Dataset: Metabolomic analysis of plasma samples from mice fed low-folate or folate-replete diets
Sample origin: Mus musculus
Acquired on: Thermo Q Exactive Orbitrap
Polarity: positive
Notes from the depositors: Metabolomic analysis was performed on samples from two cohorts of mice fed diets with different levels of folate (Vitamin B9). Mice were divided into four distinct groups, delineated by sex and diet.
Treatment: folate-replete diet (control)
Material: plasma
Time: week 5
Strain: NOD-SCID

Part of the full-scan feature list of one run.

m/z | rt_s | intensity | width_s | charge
190.108 | 526 | 2.1e5 | 12 | -
212.078 | 526 | 1.9e5 | 5 | -
87.399 | 526 | 1.7e5 | 77 | -
488.178 | 527 | 5.6e5 | 14 | -
286.140 | 527 | 5.2e5 | 10 | -
573.053 | 527 | 2.6e5 | 9 | -
384.007 | 527 | 2.5e5 | 9 | -
790.621 | 527 | 1.8e5 | 9 | -
853.495 | 529 | 5.8e5 | 8 | -
665.080 | 529 | 3.5e5 | 7 | -
826.214 | 530 | 5.6e5 | 5 | -
665.223 | 530 | 4.7e5 | 9 | -
657.362 | 530 | 2.2e5 | 8 | 3
781.964 | 531 | 4.5e5 | 16 | -
781.712 | 531 | 4.0e5 | 8 | -
84.044 | 531 | 3.8e5 | 13 | -
164.029 | 531 | 1.9e5 | 5 | -
744.631 | 532 | 6.6e5 | 3 | -
783.757 | 532 | 5.7e5 | 13 | -
117.082 | 532 | 2.7e5 | 17 | -
748.243 | 533 | 5.6e5 | 7 | -
783.630 | 533 | 5.0e5 | 7 | -
780.552 | 533 | 4.3e5 | 10 | -
665.366 | 533 | 3.7e5 | 16 | -
259.108 | 534 | 6.2e5 | 14 | -
716.240 | 534 | 6.0e5 | 7 | -
764.119 | 534 | 6.0e5 | 13 | -
970.253 | 534 | 4.9e5 | 10 | -
892.717 | 534 | 3.9e5 | 20 | -
750.248 | 534 | 3.9e5 | 12 | -
968.362 | 534 | 3.8e5 | 17 | -
86.096 | 534 | 2.3e5 | 12 | -
117.076 | 535 | 5.8e5 | 10 | -
893.290 | 535 | 5.2e5 | 21 | -
367.164 | 535 | 4.1e5 | 17 | -
469.198 | 535 | 3.5e5 | 10 | -
135.096 | 537 | 6.8e5 | 14 | -
156.082 | 537 | 6.3e5 | 17 | -
853.308 | 537 | 6.2e5 | 12 | -
748.077 | 537 | 5.9e5 | 15 | -
